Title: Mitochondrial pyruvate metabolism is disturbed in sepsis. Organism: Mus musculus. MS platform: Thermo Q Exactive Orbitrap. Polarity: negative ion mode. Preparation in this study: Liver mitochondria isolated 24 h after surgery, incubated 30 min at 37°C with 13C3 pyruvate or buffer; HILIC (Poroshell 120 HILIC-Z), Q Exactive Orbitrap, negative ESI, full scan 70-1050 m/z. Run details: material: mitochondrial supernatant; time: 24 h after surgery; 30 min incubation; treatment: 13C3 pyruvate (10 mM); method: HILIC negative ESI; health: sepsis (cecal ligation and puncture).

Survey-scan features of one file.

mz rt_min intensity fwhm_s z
177.968 1.19 1.6e6 29 -
174.955 1.19 5.5e5 28 -
232.869 1.19 3.2e5 27 -
158.939 1.28 7.8e6 2 -
235.969 1.29 4.9e5 3 -
130.944 1.31 2.7e6 18 -
117.929 1.31 1.8e6 18 -
184.136 1.31 1.6e6 2 -
158.939 1.32 8.3e6 5 -
291.988 1.32 6.4e5 30 1
101.024 1.33 2.3e6 18 -
156.945 1.33 4.7e5 25 -
114.056 1.34 3.8e6 28 -
94.030 1.36 1.3e6 49 -
302.232 1.39 3.5e5 47 -
236.971 1.40 8.0e6 16 -
184.136 1.40 1.3e6 3 -
207.967 1.40 9.6e5 29 -
201.025 1.40 7.4e5 31 -
268.941 1.40 3.2e5 23 -
411.934 1.42 3.8e5 26 -
155.002 1.48 2.3e6 33 -
271.939 1.48 1.8e6 27 1
211.929 1.48 5.6e5 28 -
222.955 1.48 3.1e5 29 -
115.921 1.49 6.5e6 2 -
235.978 1.49 7.9e5 3 -
369.923 1.49 5.2e5 27 -
221.957 1.50 1.9e6 29 -
186.100 1.53 6.2e6 4 1
246.120 1.53 3.8e6 4 1
222.076 1.53 1.3e6 4 -
232.105 1.53 1.1e6 4 1
124.066 1.53 1.1e6 4 -
185.094 1.53 9.8e5 4 -
177.965 1.53 6.5e5 4 -
303.037 1.53 5.4e5 4 -
117.050 1.53 4.9e5 4 -
167.083 1.53 4.1e5 4 -
224.073 1.53 3.9e5 4 -
89.926 1.53 3.4e5 8 -
328.123 1.53 3.4e5 4 -
241.004 1.53 3.0e5 3 -
93.050 1.53 3.0e5 4 -
249.095 1.54 5.9e5 4 -
92.043 1.54 3.1e5 4 -
115.921 1.55 6.0e6 5 -
370.921 1.55 5.5e5 28 -
469.117 1.57 5.2e5 3 -
540.050 1.57 3.5e5 3 -
483.132 1.58 4.6e6 3 1
75.916 1.58 6.5e5 3 -
423.110 1.58 6.2e5 4 1
397.027 1.58 3.7e5 3 -
458.046 1.58 4.1e6 11 -
457.049 1.58 2.4e6 12 -
517.071 1.58 1.2e6 3 -
398.025 1.58 8.1e5 11 -
825.247 1.58 3.7e5 9 1
75.916 1.59 3.4e6 2 -
765.226 1.59 2.2e6 10 1
740.141 1.60 3.8e6 7 1
76.027 1.60 1.9e6 2 -
719.201 1.60 1.5e6 7 1
445.119 1.60 5.8e5 6 1
435.090 1.60 3.9e5 6 -
71.014 1.60 3.3e5 2 -
801.158 1.60 3.0e5 9 -
377.084 1.61 8.8e6 7 1
75.916 1.61 8.4e6 4 -
76.028 1.61 3.7e6 3 -
433.119 1.61 2.6e6 4 1
445.155 1.61 1.4e6 7 1
729.229 1.61 1.4e6 4 1
89.024 1.61 9.2e5 6 -
388.108 1.61 8.9e5 8 -
432.134 1.61 7.8e5 6 1
82.586 1.61 7.3e5 3 -
684.197 1.61 6.0e5 3 -
736.135 1.61 5.1e5 6 1
76.139 1.61 4.8e5 3 -
100.284 1.61 4.8e5 6 -
384.113 1.61 4.1e5 4 -
170.809 1.61 4.0e5 4 -
463.129 1.61 3.9e5 3 -
82.585 1.61 3.5e5 3 -
399.113 1.61 3.4e5 5 -
459.134 1.61 3.3e5 6 -
85.279 1.61 3.0e5 7 -
417.123 1.62 5.0e6 6 1
429.124 1.62 2.3e6 7 1
76.027 1.62 2.2e6 4 -
415.108 1.62 1.8e6 6 1
443.139 1.62 8.2e5 7 1
464.141 1.62 6.3e5 6 1
89.023 1.62 5.1e5 6 -
684.252 1.62 4.8e5 4 -
681.209 1.62 3.7e5 3 -
739.143 1.63 2.4e6 8 -
431.139 1.63 1.2e6 6 -
500.234 1.63 6.0e5 11 1
475.039 1.63 3.0e5 7 -
401.116 1.64 1.9e6 6 1
441.124 1.64 6.1e5 8 -
742.144 1.64 4.7e5 8 -
431.023 1.64 3.9e5 13 -
459.043 1.66 5.0e6 11 1
89.024 1.66 1.0e6 7 -
221.957 1.66 4.7e5 3 -
455.100 1.66 3.6e5 9 -
115.921 1.67 8.8e6 3 -
161.045 1.67 2.4e6 3 -
246.120 1.67 5.0e5 12 -
519.066 1.67 4.2e5 8 -
116.928 1.68 7.2e6 6 -
130.944 1.68 4.9e6 3 -
341.118 1.68 7.7e5 5 -
439.084 1.68 3.3e5 17 -
401.118 1.69 1.2e6 2 -
518.068 1.69 3.0e5 9 -
892.293 1.70 2.9e6 9 1
186.100 1.70 1.0e6 11 -
208.059 1.70 4.1e5 2 -
395.171 1.71 9.6e5 9 -
471.065 1.72 8.8e5 9 1
116.928 1.73 9.2e6 3 -
100.934 1.73 5.8e6 10 -
116.921 1.73 2.3e6 11 1
99.926 1.73 2.0e6 13 -
131.944 1.73 1.1e6 10 1
113.926 1.73 1.0e6 10 -
101.934 1.73 6.4e5 10 -
117.919 1.73 6.0e5 11 -
128.950 1.73 4.9e5 11 -
79.957 1.73 4.7e5 3 -
71.014 1.73 4.4e5 7 -
644.349 1.73 3.9e5 5 -
208.070 1.73 3.7e5 12 -
130.944 1.74 9.0e6 10 1
302.232 1.74 2.5e6 5 1
132.923 1.74 2.0e6 13 -
141.017 1.79 8.2e6 7 -
632.184 1.79 3.4e5 10 1
116.928 1.80 8.3e6 6 -
401.146 1.80 4.9e5 9 -
158.119 1.80 2.8e6 19 -
101.024 1.80 2.7e6 121 -
119.035 1.80 2.0e6 15 -
160.935 1.80 1.4e6 13 -
307.989 1.80 1.0e6 12 -
159.939 1.80 7.3e5 15 -
79.957 1.80 6.0e5 8 -
209.064 1.80 5.8e5 13 -
153.056 1.80 4.8e5 22 -
318.227 1.80 3.3e5 13 -
236.971 1.81 6.0e6 9 -
290.067 1.82 9.2e5 12 1
174.113 1.82 6.1e5 17 -
99.009 1.83 1.1e6 181 -
116.928 1.86 7.2e6 5 -
385.023 1.87 4.4e5 13 -
384.025 1.88 3.7e5 29 -
119.035 1.91 1.8e6 17 -
263.993 1.93 3.6e5 23 -
291.987 1.95 7.5e5 58 -
191.984 1.95 4.3e5 100 -
236.971 2.00 1.0e7 4 -
412.932 2.00 6.7e5 50 -
237.977 2.00 4.3e5 108 -
411.934 2.01 9.2e5 55 1
370.921 2.01 9.0e5 66 1
448.899 2.02 4.9e5 67 -
410.936 2.02 4.7e5 67 -
413.930 2.05 3.7e5 43 -
116.929 2.06 7.6e6 2 -
447.901 2.06 4.1e5 83 -
236.971 2.07 1.0e7 3 -
141.017 2.09 9.1e6 11 -
116.928 2.09 8.9e6 3 -
249.977 2.09 1.6e6 77 -
369.923 2.10 7.6e5 65 1
233.867 2.17 3.4e5 84 -
116.928 2.18 9.6e6 5 -
207.967 2.25 5.1e5 70 -
116.929 2.26 1.0e7 14 -
115.921 2.26 5.1e6 22 -
235.978 2.31 4.9e5 4 -
119.035 2.33 1.6e6 13 -
141.017 2.41 9.1e6 15 -
116.929 2.45 9.7e6 20 -
119.035 2.45 1.8e6 8 -
235.979 2.51 4.9e5 3 -
119.035 2.56 1.8e6 5 -
141.017 2.60 8.4e6 6 -
119.035 2.66 1.6e6 6 -
119.035 2.81 1.8e6 11 -
141.017 2.91 8.9e6 13 -
116.929 2.91 8.7e6 2 -
116.928 2.95 9.0e6 3 -
141.017 2.96 8.8e6 4 -
